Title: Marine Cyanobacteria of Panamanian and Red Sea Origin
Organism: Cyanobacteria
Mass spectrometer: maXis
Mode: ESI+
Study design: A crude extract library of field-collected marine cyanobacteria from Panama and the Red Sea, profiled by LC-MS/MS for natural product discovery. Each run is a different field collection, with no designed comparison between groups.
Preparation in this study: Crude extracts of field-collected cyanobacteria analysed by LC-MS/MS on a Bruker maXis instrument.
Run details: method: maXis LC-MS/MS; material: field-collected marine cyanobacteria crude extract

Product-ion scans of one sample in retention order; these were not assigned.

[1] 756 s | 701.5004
Product m/z   rel. int.
=======================
    701.508         999
    589.383         205
    520.508         171
    482.273         164
    594.388         161
    264.266         130
    459.321         126
    590.387         117
    306.137         107
    698.590          87

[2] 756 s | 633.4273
Product m/z   rel. int.
=======================
    633.431         999
    631.360         280
    521.306         193
    409.179         188
    522.315         155
    535.271         111
    631.564         105
    631.445          95
    631.522          95
    630.335          92

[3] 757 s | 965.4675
Product m/z   rel. int.
=======================
    965.480         999
    669.174         747
    671.172         696
    689.184         672
    687.181         577
    688.181         520
    690.185         465
    672.171         375
    670.178         287
    629.163         249

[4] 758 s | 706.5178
Product m/z   rel. int.
=======================
    706.523         999
    594.398         296
    482.275         188
    306.132         150
    595.402         131
    370.151         121
    483.276         111
    438.283         106
    418.262          71
    352.135          69

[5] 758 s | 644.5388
Product m/z   rel. int.
=======================
    644.545         999
    264.269         367
    630.613         344
    312.254         280
    190.123         259
    262.250         212
    626.537         192
    245.120         184
    294.241         182
    286.148         177

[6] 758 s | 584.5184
Product m/z   rel. int.
=======================
    584.526         999
    310.274         861
    566.511         414
    313.273         276
    311.276         267
    278.248         248
    548.502         227
    292.263         217
    296.259         197
    552.493         174

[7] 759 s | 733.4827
Product m/z   rel. int.
=======================
    733.488         999
    621.358         142
    279.084         135
    673.457          86
    731.519          65
    730.520          62
    235.096          58
    561.334          58
    239.093          45
    280.096          44

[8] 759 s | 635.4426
Product m/z   rel. int.
=======================
    635.448         999
    633.436         597
    523.324         202
    521.306         114
    524.325          70
    409.179          51
    633.577          50
    577.374          45
    632.633          42
    632.444          41

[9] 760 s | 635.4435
Product m/z   rel. int.
=======================
    635.451         999
    633.437         317
    523.321         137
    521.309          73
    411.205          49
    524.329          46
    353.234          39
    632.456          37
    409.190          30
    632.640          30

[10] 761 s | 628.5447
Product m/z   rel. int.
=======================
    628.551         999
    296.259         942
    610.538         432
    278.247         307
    592.534         203
    297.260         198
    611.546         198
    195.064         122
    625.457         120
    625.541         117

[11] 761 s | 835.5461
Product m/z   rel. int.
=======================
    835.556         999
    833.543         378
    497.305         213
    775.526         110
    831.612         104
    811.621          95
    295.120          84
    122.096          74
    146.117          74
    279.087          70

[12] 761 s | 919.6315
Product m/z   rel. int.
=======================
    917.621         999
    916.613         780
    915.604         468
    565.246         293
    580.267         244
    579.261         225
    856.594         206
    607.254         189
    552.270         179
    553.276         163

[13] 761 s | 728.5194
Product m/z   rel. int.
=======================
    279.088         999
    673.464         532
    353.160         345
    561.340         341
    297.097         309
    235.097         307
    666.535         299
    233.082         295
    207.102         276
    539.358         259

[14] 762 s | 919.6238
Product m/z   rel. int.
=======================
    916.611         999
    917.614         767
    915.600         391
    579.261         206
    351.110         140
    857.604         131
    418.188         124
    639.279         118
    607.255         107
    378.191          97

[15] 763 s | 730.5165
Product m/z   rel. int.
=======================
    279.085         999
    730.522         929
    673.463         579
    561.341         474
    233.080         349
    207.102         236
    297.097         234
    235.094         230
    618.396         225
    217.085         213

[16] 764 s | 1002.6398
Product m/z   rel. int.
=======================
   1002.648         999
   1000.632         664
    404.205         127
    941.638         122
    998.710          92
    518.263          84
    407.172          83
    426.184          82
    999.694          80
    359.107          78

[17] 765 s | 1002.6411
Product m/z   rel. int.
=======================
   1002.649         999
   1000.631         577
    942.633         190
    940.603         159
    444.189         158
    943.652         153
    941.642         145
    404.202         138
    365.156         122
    446.207         110

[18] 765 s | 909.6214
Product m/z   rel. int.
=======================
    909.621         999
    418.185         732
    854.576         714
    400.172         703
    358.164         539
    742.453         519
    906.595         374
    855.578         355
    342.170         318
    354.172         296

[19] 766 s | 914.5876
Product m/z   rel. int.
=======================
    914.596         999
    579.258         193
    854.572         155
    639.281         142
    360.176         130
    911.631         128
    378.190         127
    856.588         123
    855.583         119
    857.587         113

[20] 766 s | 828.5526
Product m/z   rel. int.
=======================
    828.557         999
    768.538         175
    334.164         140
    770.548         118
    769.536          94
    656.412          86
    771.553          80
    374.161          75
    277.105          59
    718.443          59

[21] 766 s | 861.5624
Product m/z   rel. int.
=======================
    861.568         999
    146.115         244
    858.602         212
    859.601         201
    690.429         178
    802.560         163
    351.102         151
    801.541         141
    689.418         129
    147.120         125

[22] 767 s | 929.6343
Product m/z   rel. int.
=======================
    929.635         999
    869.622         243
    870.617         236
    122.096         202
    128.106         155
    451.207         154
    926.661         153
    563.374         150
    927.643         139
    871.628         118

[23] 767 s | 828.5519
Product m/z   rel. int.
=======================
    828.558         999
    768.535         144
    334.164         137
    374.161         116
    770.549         100
    769.538          84
    656.409          84
    295.118          77
    306.168          59
    277.108          58

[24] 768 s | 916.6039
Product m/z   rel. int.
=======================
    916.612         999
    914.596         400
    579.258         212
    607.253         166
    360.181         164
    856.596         130
    580.264         120
    639.281         111
    565.241         110
    378.193         106

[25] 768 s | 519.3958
Product m/z   rel. int.
=======================
    519.401         999
    517.364         113
    237.145          74
    517.547          70
    264.262          38
    516.364          34
    517.490          32

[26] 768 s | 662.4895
Product m/z   rel. int.
=======================
    662.495         999
    550.371         249
    551.371         154
    337.163         123
    438.246         120
    659.454         114
    420.308         104
    535.273          84
    308.186          83
    659.532          78

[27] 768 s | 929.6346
Product m/z   rel. int.
=======================
    929.642         999
    122.096         199
    349.175         194
    869.623         175
    870.632         135
    926.674         125
    927.697         116
    593.285          91
    461.289          90
    565.241          89

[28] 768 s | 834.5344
Product m/z   rel. int.
=======================
    831.579         999
    834.542         928
    830.572         836
    295.117         734
    832.584         409
    277.107         329
    231.100         203
    334.164         203
    773.521         196
    249.111         159

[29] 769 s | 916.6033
Product m/z   rel. int.
=======================
    916.612         999
    914.598         283
    579.263         174
    639.282         149
    565.241         116
    607.257         113
    332.188          98
    360.180          90
    314.177          88
    580.267          85

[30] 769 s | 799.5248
Product m/z   rel. int.
=======================
    799.534         999
    497.308         403
    498.316         121
    543.294          75
    313.273          67
    647.443          58
    499.314          50
    797.590          49
    333.165          45
    428.793          43
